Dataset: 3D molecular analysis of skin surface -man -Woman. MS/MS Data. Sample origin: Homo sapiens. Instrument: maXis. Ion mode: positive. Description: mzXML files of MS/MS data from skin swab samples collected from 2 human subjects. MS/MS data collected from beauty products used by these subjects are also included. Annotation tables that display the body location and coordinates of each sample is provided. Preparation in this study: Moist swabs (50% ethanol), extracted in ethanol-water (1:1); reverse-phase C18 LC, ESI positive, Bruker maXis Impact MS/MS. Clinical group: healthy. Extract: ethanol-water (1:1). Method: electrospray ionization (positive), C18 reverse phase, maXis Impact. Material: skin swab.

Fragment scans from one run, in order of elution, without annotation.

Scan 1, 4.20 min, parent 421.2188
strong (>30%): 101.065 153.095 197.123 209.075 247.143 265.096 267.148 279.161 288.182 297.067 298.204 340.151 351.204 352.217 388.155 401.132 401.160 403.295 404.251 419.164 419.226 421.217

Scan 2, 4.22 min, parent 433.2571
strong (>30%): 113.065 115.031 156.027 170.993 177.132 231.116 237.858 250.194 257.149 262.190 339.182 371.216 375.226 378.305 395.218 395.269 399.236 401.957 413.187 425.898 431.216 433.260

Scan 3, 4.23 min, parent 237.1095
strong (>30%): 235.130 237.108
medium (5-30%): 99.991 105.070 135.085 135.115 140.984 170.923 173.048 181.120 188.064 190.092 191.095 193.084 194.095 202.098 208.152 214.098 215.086 216.988 224.084 228.103

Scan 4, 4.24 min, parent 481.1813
strong (>30%): 481.182
medium (5-30%): 93.068 121.099 133.089 175.127 191.109 211.103 227.035 230.155 263.136 309.174 341.326 369.030 388.395 427.363 429.699 442.140 478.285 478.351 479.121 479.234 479.280

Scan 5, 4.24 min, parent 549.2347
strong (>30%): 94.075 105.039 107.089 186.139 191.056 222.054 242.878 265.174 266.152 297.153 309.118 309.167 335.228 340.184 356.133 357.129 370.109 374.102 438.086 533.308 547.229 547.262

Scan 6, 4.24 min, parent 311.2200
strong (>30%): 111.040 127.074 127.112 143.079 152.111 155.113 173.134 183.134 195.102 197.064 200.009 201.100 211.157 211.165 214.905 240.996 241.092 257.181 273.029 275.181 295.125 309.135

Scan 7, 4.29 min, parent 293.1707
strong (>30%): 293.169
medium (5-30%): 91.053 133.102 137.135 177.784 181.064 184.167 188.189 191.086 196.104 211.158 215.781 217.128 229.060 241.163 255.047 263.052 273.203 273.230 277.175 291.119 291.165

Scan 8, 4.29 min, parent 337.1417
strong (>30%): 335.185 337.145
medium (5-30%): 115.093 129.069 135.048 136.081 147.118 147.964 167.145 186.096 206.004 227.109 256.944 258.795 265.099 277.215 281.326 293.227 318.198 319.122 331.742 335.249

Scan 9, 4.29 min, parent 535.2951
strong (>30%): 153.087 220.168 221.109 268.144 304.155 311.133 317.120 319.143 351.196 353.778 371.158 373.205 379.220 388.893 434.261 440.070 500.768 515.272 519.296 532.299 533.176 533.311

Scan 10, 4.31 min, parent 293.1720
strong (>30%): 81.068 117.998 175.146 219.065 239.053 274.171 293.169
medium (5-30%): 130.914 145.013 149.129 166.071 205.193 209.118 210.057 245.001 275.197 277.185 291.150
weak (<5%): 102.955

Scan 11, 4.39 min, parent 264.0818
strong (>30%): 107.087 110.092 124.054 138.992 147.984 167.068 175.109 187.072 192.078 201.001 205.082 205.131 240.228 241.098 242.866 261.083 262.075 262.135 262.168
medium (5-30%): 264.083

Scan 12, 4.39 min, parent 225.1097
strong (>30%): 105.070 123.085 151.041 157.100 161.009 181.163 187.928 193.100 203.066 207.143 209.158 225.112
medium (5-30%): 116.988 149.097 151.080 165.088 207.037

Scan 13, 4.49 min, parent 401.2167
strong (>30%): 113.052 123.078 125.005 192.076 197.009 200.984 213.108 227.130 228.125 250.112 260.145 271.178 280.046 291.098 315.131 321.124 324.180 383.266 384.147 386.209 399.698 401.218

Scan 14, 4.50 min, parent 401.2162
strong (>30%): 227.124 401.216
medium (5-30%): 93.066 109.067 137.968 138.066 197.109 213.120 214.100 223.129 235.134 237.045 245.135 304.843 369.186 383.199 385.203 390.189 397.738 399.161 399.216 399.714

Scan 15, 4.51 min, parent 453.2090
strong (>30%): 335.185 451.263 453.212
medium (5-30%): 124.091 131.046 161.099 171.100 179.100 197.131 207.096 207.148 211.221 239.102 265.109 282.151 293.053 309.167 323.124 389.211 393.223 450.264 451.183

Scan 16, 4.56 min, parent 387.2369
strong (>30%): 387.234
medium (5-30%): 119.055 125.114 153.085 184.054 192.043 193.081 199.132 208.813 213.115 227.140 229.139 258.191 259.154 295.221 297.205 327.111 360.103 367.239 368.243 371.205 385.224

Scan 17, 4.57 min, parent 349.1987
strong (>30%): 349.197
medium (5-30%): 95.049 125.134 140.083 181.050 184.998 211.132 233.115 235.116 247.200 258.139 267.054 293.197 306.245 308.268 311.176 311.998 318.010 319.147 329.256 347.170 347.179

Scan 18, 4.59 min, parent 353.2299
strong (>30%): 353.230
medium (5-30%): 91.055 122.106 179.117 191.106 192.100 198.055 243.142 250.909 281.183 293.098 293.217 303.364 324.349 337.242 351.170 351.185 351.198
weak (<5%): 86.938 211.126 230.835 300.156

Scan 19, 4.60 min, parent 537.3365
strong (>30%): 535.317 537.339
medium (5-30%): 225.051 280.206 288.083 299.112 301.074 316.691 341.098 343.057 363.199 369.190 374.668 416.171 420.237 439.199 465.273 507.243 511.142 517.774 519.316 522.089

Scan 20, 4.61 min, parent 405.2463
strong (>30%): 227.126 387.237 388.236
medium (5-30%): 125.094 133.027 143.105 151.104 197.023 198.119 199.135 211.126 217.142 245.140 246.144 265.219 277.156 321.234 338.204 369.230 370.230 396.145 402.660

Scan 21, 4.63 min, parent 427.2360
strong (>30%): 427.231
medium (5-30%): 138.846 162.962 165.090 167.063 167.104 189.029 193.012 223.956 227.062 231.137 236.136 268.174 307.033 345.986 377.161 392.284 393.255 409.269 419.197 425.215 425.256

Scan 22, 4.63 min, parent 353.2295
strong (>30%): 351.205 353.233
medium (5-30%): 109.065 125.000 133.107 167.068 186.827 191.103 235.158 237.125 265.822 268.154 277.172 285.068 295.190 300.125 311.991 313.166 324.241 333.252 335.217 337.231

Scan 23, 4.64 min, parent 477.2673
strong (>30%): 129.076 137.128 149.056 193.086 209.155 213.117 227.117 259.144 281.139 307.210 307.367 339.182 341.234 357.058 365.134 383.265 386.135 440.246 443.187 456.743 458.267 459.293

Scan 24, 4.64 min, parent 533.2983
strong (>30%): 161.016 169.899 181.080 191.114 208.077 223.066 223.090 236.081 249.144 259.924 261.109 267.161 276.090 286.147 355.311 438.156 455.277 481.272 499.189 503.177 517.271 518.290

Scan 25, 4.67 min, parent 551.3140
strong (>30%): 184.074 207.099 361.403 409.236 498.166 526.660 548.261 548.290 548.823 549.298 551.320
medium (5-30%): 137.044 159.080 205.256 231.901 235.039 310.204 319.164 330.167 333.328 351.073 376.037

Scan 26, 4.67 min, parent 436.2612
strong (>30%): 149.187 163.117 178.098 185.878 203.066 208.080 230.146 245.198 261.035 263.126 263.155 283.212 321.114 346.201 377.141 381.082 385.403 415.323 420.289 433.231 434.225 434.263

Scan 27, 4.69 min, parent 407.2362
strong (>30%): 107.046 107.083 117.068 134.032 142.974 171.105 174.118 184.073 191.109 214.118 227.130 245.154 262.110 270.104 286.299 293.180 305.132 335.224 341.235 385.123 405.224 407.231

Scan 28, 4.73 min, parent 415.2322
strong (>30%): 415.231
medium (5-30%): 114.032 143.112 171.126 189.119 191.117 219.128 227.132 228.137 235.055 283.099 301.161 326.191 329.141 380.245 381.222 399.253 404.104 407.500 412.291 413.187 413.272

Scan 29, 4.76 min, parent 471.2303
strong (>30%): 136.086 138.052 185.117 186.106 189.064 209.048 219.174 227.056 237.149 247.118 295.156 323.145 381.693 393.274 411.240 435.253 437.228 455.213 455.252 468.233 469.245 471.227

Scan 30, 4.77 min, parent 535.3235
strong (>30%): 113.061 123.043 191.114 239.123 243.217 351.293 517.319 533.260 533.307 535.325
medium (5-30%): 141.988 193.045 209.132 256.052 264.131 275.199 318.166 335.169 355.165 384.256 499.304 533.385

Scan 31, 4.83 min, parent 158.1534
strong (>30%): 136.893 158.156

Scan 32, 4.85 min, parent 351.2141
strong (>30%): 349.203 351.212
medium (5-30%): 137.058 146.077 149.095 161.067 193.159 197.026 228.248 242.067 249.795 253.140 277.096 285.091 288.205 289.189 308.258 309.210 315.665 327.151 332.112 334.107

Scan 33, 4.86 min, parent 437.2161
strong (>30%): 435.271 437.218
medium (5-30%): 161.947 173.100 213.182 219.210 251.118 255.229 295.184 296.882 299.205 303.112 320.190 333.180 335.243 356.074 383.114 399.177 401.663 417.268 424.307 434.361

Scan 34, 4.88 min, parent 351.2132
strong (>30%): 351.210
medium (5-30%): 123.041 135.002 173.129 182.868 207.097 209.089 216.191 233.160 249.150 251.127 263.240 269.172 279.151 285.172 311.317 311.668 327.140 333.175 335.221 349.201 349.267

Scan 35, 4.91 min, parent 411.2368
strong (>30%): 233.933 411.239
medium (5-30%): 111.084 121.106 168.990 189.133 204.097 223.064 253.099 255.142 256.059 267.174 279.207 293.132 295.228 299.198 309.097 327.129 353.154 357.190 364.160 408.943

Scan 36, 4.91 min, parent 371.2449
strong (>30%): 91.055 103.058 117.074 167.073 171.032 193.131 211.143 230.140 231.150 239.164 265.197 285.888 293.217 328.167 335.239 351.271 353.247 355.161 356.209 366.702 369.256 371.242

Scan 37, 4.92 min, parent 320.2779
strong (>30%): 302.269 320.275
medium (5-30%): 137.095 151.104 163.066 171.903 186.990 213.129 237.223 259.096 284.248 284.266 298.156 301.184 302.744 303.215 303.270 305.156 318.173

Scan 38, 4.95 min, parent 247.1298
strong (>30%): 247.132
medium (5-30%): 135.051 154.918 175.151 181.857 194.897 208.123 210.080 244.805 245.107

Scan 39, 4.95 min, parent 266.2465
strong (>30%): 105.076 119.088 121.110 192.070 209.135 266.247
medium (5-30%): 153.095 156.154 187.153 195.139 207.114 223.081 237.232 249.005 252.137

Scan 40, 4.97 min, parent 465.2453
strong (>30%): 465.249
medium (5-30%): 106.076 149.058 221.097 223.090 243.055 243.170 259.112 261.122 283.239 295.156 305.128 359.163 362.278 368.227 370.124 405.196 411.220 415.079 432.281 447.311 463.298

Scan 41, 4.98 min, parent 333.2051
strong (>30%): 111.082 143.086 149.063 190.105 195.099 202.160 213.114 215.109 232.252 247.077 249.213 257.165 293.162 299.184 302.173 305.138 315.141 316.121 317.173 330.029 331.189 331.227

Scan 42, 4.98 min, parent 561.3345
strong (>30%): 145.097 153.082 157.130 196.219 221.153 240.258 261.157 262.194 275.164 277.185 302.069 309.181 325.148 331.187 337.151 345.228 353.176 443.262 447.273 559.320 559.712 561.328

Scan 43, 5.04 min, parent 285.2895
strong (>30%): 240.232 241.238 283.132 285.292
medium (5-30%): 131.090 142.957 149.136 159.078 169.122 196.055 208.103 242.984 243.226 247.172 248.180 257.890 266.186 275.089 275.175 281.103 283.156

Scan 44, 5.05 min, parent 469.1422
strong (>30%): 126.100 132.039 139.067 250.182 269.110 291.095 311.197 433.317 450.204 467.217 467.271
medium (5-30%): 193.020 233.085 263.152 297.177 337.104 351.219 367.220 387.216 433.259 436.234 466.206

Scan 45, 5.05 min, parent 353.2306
strong (>30%): 133.098 213.106 278.124 278.221 297.177 350.652 351.173 351.216 353.226
medium (5-30%): 145.102 147.080 160.991 211.147 219.190 237.101 313.322 315.245 317.205 331.069 333.223 335.177 336.231

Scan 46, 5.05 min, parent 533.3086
strong (>30%): 531.301 533.305
medium (5-30%): 141.095 179.066 184.076 219.069 261.122 262.123 267.155 291.156 307.166 308.150 309.164 312.132 334.172 349.219 407.247 448.289 466.511 489.250 515.290 530.143

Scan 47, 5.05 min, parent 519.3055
strong (>30%): 89.005 244.133 265.100 277.186 289.183 291.808 303.230 342.954 353.195 361.219 374.218 375.682 411.725 431.760 464.300 477.190 499.274 499.305 501.298 504.340 517.310 519.305

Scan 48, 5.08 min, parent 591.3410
strong (>30%): 124.933 184.073 185.106 213.115 245.139 250.185 260.139 265.155 278.151 291.189 295.201 309.185 361.211 376.215 443.162 489.253 490.657 523.706 561.382 573.238 587.454 589.333

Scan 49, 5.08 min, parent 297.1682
strong (>30%): 95.080 107.089 117.998 123.120 132.917 135.052 181.083 191.963 209.121 217.120 224.114 234.088 239.228 257.255 260.219 261.029 272.119 277.214 288.280 288.871 295.190 297.171

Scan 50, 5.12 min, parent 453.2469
strong (>30%): 451.271 453.247
medium (5-30%): 131.044 155.042 199.115 202.092 228.125 229.157 267.060 341.154 341.224 357.246 387.243 397.269 399.233 418.277 420.309 428.260 437.270 437.324 450.216 450.254

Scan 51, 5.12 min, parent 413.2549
strong (>30%): 88.881 119.088 215.186 227.132 236.112 255.060 286.124 321.138 333.154 341.312 352.290 365.163 376.300 379.246 387.231 389.207 395.256 397.287 399.251 411.014 411.275 411.309

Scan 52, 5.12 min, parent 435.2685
strong (>30%): 433.259 435.270
medium (5-30%): 193.053 209.112 210.057 210.805 216.027 219.210 227.125 243.788 244.161 265.985 291.054 319.179 333.089 335.177 365.209 415.234 415.266 429.010 432.757 433.310

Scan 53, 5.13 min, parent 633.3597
strong (>30%): 123.085 134.995 143.112 155.962 211.057 251.127 262.043 293.207 317.212 323.153 335.210 341.069 353.273 387.243 461.259 514.324 578.333 580.326 583.303 630.362 631.337 633.368

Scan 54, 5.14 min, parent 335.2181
strong (>30%): 335.219
medium (5-30%): 90.004 120.063 120.085 153.095 161.011 166.087 168.178 173.900 177.101 180.876 191.067 251.121 273.148 277.076 292.124 316.273 316.297 333.092 333.163 333.203
weak (<5%): 207.231

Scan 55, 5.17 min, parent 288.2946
strong (>30%): 177.010 183.954 191.084 245.080 247.140 272.852 281.153
medium (5-30%): 112.039 150.886 152.060 175.942 214.156 216.223 217.874 224.105 235.201 247.078 250.112 259.080

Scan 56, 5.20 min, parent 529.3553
strong (>30%): 111.049 125.100 165.082 265.200 267.156 291.199 299.201 305.055 317.290 348.664 411.264 513.304 527.284 529.354
medium (5-30%): 152.050 281.270 292.083 318.166 322.244 333.161 337.206 472.215

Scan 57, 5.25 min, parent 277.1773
strong (>30%): 277.180
medium (5-30%): 113.095 132.053 133.064 135.080 135.117 157.101 170.957 201.176 229.259 257.255 259.100 259.161 261.141

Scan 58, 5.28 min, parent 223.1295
strong (>30%): 223.132
medium (5-30%): 97.099 107.083 107.138 107.968 121.031 127.993 128.106 137.961 149.020 149.100 166.960 177.058 178.069 189.136 193.095 205.058 207.143 221.160
weak (<5%): 208.118 212.195

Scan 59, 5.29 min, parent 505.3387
strong (>30%): 98.947 128.061 149.102 168.109 217.161 237.168 255.174 269.774 291.193 301.188 316.175 391.185 409.197 453.292 469.318 469.486 503.301 503.331
medium (5-30%): 239.146 262.107 291.088 365.323

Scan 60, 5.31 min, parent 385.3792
strong (>30%): 383.204 385.378
medium (5-30%): 123.045 152.080 160.996 174.120 184.049 196.127 242.863 297.163 321.174 324.295 327.104 340.213 346.820 349.182 352.216 358.146 361.219 365.745 367.289 383.242
